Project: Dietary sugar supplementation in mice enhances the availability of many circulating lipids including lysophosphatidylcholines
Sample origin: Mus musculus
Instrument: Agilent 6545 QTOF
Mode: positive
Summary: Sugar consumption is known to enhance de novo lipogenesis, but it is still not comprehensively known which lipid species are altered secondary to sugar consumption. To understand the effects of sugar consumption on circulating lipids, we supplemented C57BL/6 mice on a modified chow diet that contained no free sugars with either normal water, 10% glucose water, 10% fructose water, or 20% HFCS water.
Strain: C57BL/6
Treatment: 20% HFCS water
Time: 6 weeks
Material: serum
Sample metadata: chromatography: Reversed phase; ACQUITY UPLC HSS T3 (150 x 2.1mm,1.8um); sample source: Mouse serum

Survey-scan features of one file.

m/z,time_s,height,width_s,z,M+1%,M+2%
728.6,716,3.6e2,8,-,-,-
772.6,716,1.4e3,6,-,-,-
616.5,716,5.0e2,20,-,-,-
456.8,716,5.0e2,55,-,-,-
637.5,716,3.1e2,3,-,-,-
1012.7,717,3.1e2,4,-,-,-
638.8,717,8.7e2,260,-,-,-
792.8,717,5.6e2,7,-,-,-
968.8,717,3.2e2,10,-,-,-
773.6,718,6.0e2,8,-,-,-
362.3,719,4.1e2,6,-,-,-
723.6,720,8.6e2,6,1,62,-
582.4,723,4.5e2,6,-,-,-
214.9,724,3.4e2,6,-,-,-
728.6,726,1.4e3,6,1,48,-
474.4,726,7.6e2,7,-,-,-
484.4,726,4.1e2,28,-,-,-
412.9,726,3.2e2,6,-,-,-
704.5,726,4.1e2,7,-,-,-
236.9,726,3.2e2,13,-,-,-
892.5,728,3.2e2,9,-,-,-
571.4,729,3.5e2,5,-,-,-
660.8,729,6.0e2,99,-,-,-
693.5,729,4.8e2,8,-,-,-
458.4,730,1.0e3,5,-,-,-
858.7,730,3.5e2,14,-,-,-
748.8,730,3.2e2,15,-,-,-
716.4,731,3.5e2,23,-,-,-
880.7,731,3.2e2,13,-,-,-
456.8,731,4.0e2,15,-,-,-
224.9,732,4.1e2,3,-,-,-
286.9,732,3.1e2,7,-,-,-
1094.8,733,8.1e2,13,-,-,-
1094.6,733,6.6e2,8,-,-,-
616.5,733,4.4e2,23,-,-,-
615.5,734,3.2e2,5,-,-,-
682.8,735,4.2e2,74,-,-,-
1095.0,735,7.5e2,12,-,-,-
1095.3,735,4.8e2,22,-,-,-
550.9,735,3.8e2,14,-,-,-
860.7,735,3.0e2,4,-,-,-
684.6,736,1.1e3,7,1,48,-
760.5,736,3.7e2,34,-,-,-
1095.2,737,8.1e2,11,-,-,-
576.2,737,3.7e2,3,-,-,-
473.2,738,9.5e2,5,-,-,-
711.4,740,1.9e3,3,-,-,-
728.6,740,3.2e2,6,-,-,-
680.4,741,7.1e2,7,-,-,-
1279.6,741,4.7e2,3,1,79,-
819.3,741,3.4e2,2,-,-,-
679.4,741,8.1e2,10,-,-,-
750.5,741,6.9e2,5,1,50,-
1258.6,742,8.9e2,4,1,69,-
902.6,742,7.3e2,4,1,52,-
565.2,742,6.2e2,5,-,-,-
1241.6,742,5.6e2,3,1,71,-
290.3,744,4.1e2,7,-,-,-
1095.4,745,3.1e2,5,-,-,-
640.5,747,7.7e2,7,-,-,-
722.6,748,3.9e2,3,-,-,-
456.8,750,3.3e2,10,-,-,-
733.6,750,3.9e2,3,-,-,-
848.5,751,3.4e2,6,-,-,-
412.9,751,3.4e2,7,-,-,-
660.5,754,3.2e2,13,-,-,-
682.8,754,5.3e2,75,-,-,-
264.9,755,1.1e3,17,-,-,-
684.6,755,3.7e2,12,-,-,-
286.9,755,3.2e2,5,-,-,-
748.7,755,3.4e2,3,-,-,-
596.5,756,8.6e2,6,1,37,-
616.5,756,4.9e2,53,-,-,-
621.3,756,4.0e2,7,-,-,-
892.5,756,3.1e2,29,-,-,-
385.2,757,1.3e3,5,-,-,-
224.9,757,4.8e2,18,-,-,-
430.4,757,3.2e2,6,-,-,-
695.5,758,3.2e2,3,-,-,-
283.3,758,1.7e3,4,-,-,-
712.5,758,6.8e2,5,1,55,-
421.3,758,6.7e2,6,-,-,-
643.3,758,4.6e2,7,-,-,-
836.8,759,4.2e2,25,-,-,-
257.2,759,4.0e2,7,-,-,-
642.4,759,8.3e2,5,1,43,-
1095.4,759,5.7e2,5,-,-,-
673.5,759,5.3e2,4,-,-,-
528.4,759,3.5e2,19,-,-,-
265.3,759,3.4e2,15,-,-,-
792.8,760,8.7e2,7,-,-,-
434.8,760,6.6e2,11,-,-,-
1095.2,760,6.6e2,10,-,-,-
669.4,760,5.5e2,5,-,-,-
645.6,760,4.5e2,3,-,-,-
1012.7,760,3.2e2,6,-,-,-
770.8,760,7.8e2,7,-,-,-
814.8,760,6.4e2,11,-,-,-
610.8,760,5.2e2,7,-,-,-
748.8,760,4.4e2,2,-,-,-
